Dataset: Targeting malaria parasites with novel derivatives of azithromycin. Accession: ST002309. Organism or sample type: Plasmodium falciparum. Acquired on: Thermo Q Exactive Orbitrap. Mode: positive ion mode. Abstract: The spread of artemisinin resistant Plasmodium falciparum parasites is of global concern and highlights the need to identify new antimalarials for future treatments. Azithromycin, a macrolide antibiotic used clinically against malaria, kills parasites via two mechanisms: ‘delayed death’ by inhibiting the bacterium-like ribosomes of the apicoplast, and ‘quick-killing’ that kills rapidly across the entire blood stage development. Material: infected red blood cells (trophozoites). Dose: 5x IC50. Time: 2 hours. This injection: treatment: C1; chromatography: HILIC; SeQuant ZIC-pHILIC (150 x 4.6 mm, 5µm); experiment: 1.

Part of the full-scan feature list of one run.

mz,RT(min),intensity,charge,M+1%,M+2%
344.228,4.65,2.9e5,-,-,-
831.605,4.65,2.5e5,-,-,-
453.343,4.67,3.1e7,1,27,4
470.370,4.67,7.0e6,1,29,5
416.306,4.67,3.8e6,2,51,-
86.952,4.67,2.7e5,-,-,-
276.727,4.67,2.4e5,-,-,-
231.170,4.68,1.4e6,-,-,-
636.335,4.68,1.0e6,1,38,-
475.325,4.68,6.3e5,-,-,-
599.401,4.68,5.2e5,-,-,-
396.223,4.68,2.9e5,-,-,-
252.144,4.68,2.3e5,-,-,-
227.175,4.70,1.8e7,1,12,-
476.250,4.70,5.1e6,1,28,5
530.282,4.70,2.5e6,1,23,-
373.233,4.70,2.5e6,1,18,-
711.574,4.70,2.0e6,-,-,-
393.223,4.70,6.6e5,-,-,-
300.203,4.70,6.1e5,-,-,-
739.606,4.70,5.1e5,-,-,-
336.179,4.70,4.2e5,-,-,-
552.263,4.70,4.2e5,-,-,-
217.155,4.70,4.0e5,-,-,-
456.245,4.70,3.6e5,-,-,-
217.107,4.70,3.4e5,-,-,-
760.726,4.70,2.5e5,-,-,-
274.176,4.70,2.5e5,-,-,-
794.568,4.70,2.2e5,-,-,-
462.349,4.71,7.0e5,2,58,-
195.123,4.71,5.5e5,-,-,-
549.749,4.71,2.9e5,-,-,-
265.645,4.71,2.8e5,-,-,-
685.549,4.74,2.6e5,-,-,-
381.297,4.76,3.3e6,1,27,-
430.322,4.76,2.4e5,-,-,-
353.266,4.78,8.1e6,1,21,3
713.580,4.78,2.4e5,-,-,-
349.265,4.81,1.0e6,2,50,-
325.235,4.82,2.8e5,-,-,-
